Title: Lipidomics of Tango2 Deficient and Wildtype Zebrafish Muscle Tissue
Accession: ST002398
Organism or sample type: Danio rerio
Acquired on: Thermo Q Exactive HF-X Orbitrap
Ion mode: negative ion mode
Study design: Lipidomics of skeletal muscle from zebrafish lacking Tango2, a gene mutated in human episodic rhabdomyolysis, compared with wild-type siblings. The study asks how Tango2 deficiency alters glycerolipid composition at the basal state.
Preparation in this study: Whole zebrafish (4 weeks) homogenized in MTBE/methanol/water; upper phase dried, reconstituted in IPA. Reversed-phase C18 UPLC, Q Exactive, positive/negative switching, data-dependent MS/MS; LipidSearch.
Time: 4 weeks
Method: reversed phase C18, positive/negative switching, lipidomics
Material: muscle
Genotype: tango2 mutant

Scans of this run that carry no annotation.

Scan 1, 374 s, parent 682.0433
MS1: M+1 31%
strong (>30%): 213.014 453.034 682.042
medium (5-30%): 143.011 650.057
weak (<5%): 64.913 69.006 110.079 383.029 425.021 432.427

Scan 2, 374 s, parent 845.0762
strong (>30%): 219.105 845.071
medium (5-30%): 98.103 219.087 373.307 640.174 784.529

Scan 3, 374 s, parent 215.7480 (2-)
strong (>30%): 125.872
medium (5-30%): 126.880 157.863
weak (<5%): 170.871 194.986

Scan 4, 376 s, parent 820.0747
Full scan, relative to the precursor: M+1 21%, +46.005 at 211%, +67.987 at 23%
strong (>30%): 820.081
medium (5-30%): 60.924 60.926 105.955 348.298 701.915

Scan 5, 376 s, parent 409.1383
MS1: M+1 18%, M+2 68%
strong (>30%): 126.880 409.138
medium (5-30%): 125.872 215.892
weak (<5%): 157.862 283.266 340.983 348.992 368.981

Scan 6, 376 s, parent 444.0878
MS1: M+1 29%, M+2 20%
strong (>30%): 162.839 444.090
medium (5-30%): 160.842 215.914
weak (<5%): 215.888

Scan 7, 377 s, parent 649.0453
strong (>30%): 649.046
medium (5-30%): 218.179 435.024
weak (<5%): 50.979 61.953 141.924 207.256 213.014 265.091 303.338 327.005 347.010 348.013 367.017 387.023 398.057 468.017 501.010 580.051 629.040 634.800

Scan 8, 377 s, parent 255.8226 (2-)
strong (>30%): 219.845

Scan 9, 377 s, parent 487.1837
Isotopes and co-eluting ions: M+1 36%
strong (>30%): 73.040 259.107 487.184
medium (5-30%): 60.930 85.040 160.843 173.058 414.135
weak (<5%): 467.002

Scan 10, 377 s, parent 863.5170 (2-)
strong (>30%): 215.434 215.460 435.020
medium (5-30%): 272.796 301.701 367.015 580.051 588.394 629.040 1062.387

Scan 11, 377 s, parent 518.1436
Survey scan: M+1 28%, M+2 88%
strong (>30%): 125.872 409.137
medium (5-30%): 57.013 126.881 155.884 157.862 160.842 162.839 168.891 261.893 482.168

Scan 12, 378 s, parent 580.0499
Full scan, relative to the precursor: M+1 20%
strong (>30%): 580.050
medium (5-30%): 215.172 367.035
weak (<5%): 60.925 132.909 141.005 148.195 162.839 215.142 215.208 215.265 235.763 280.819 301.703 491.042 559.036 560.046
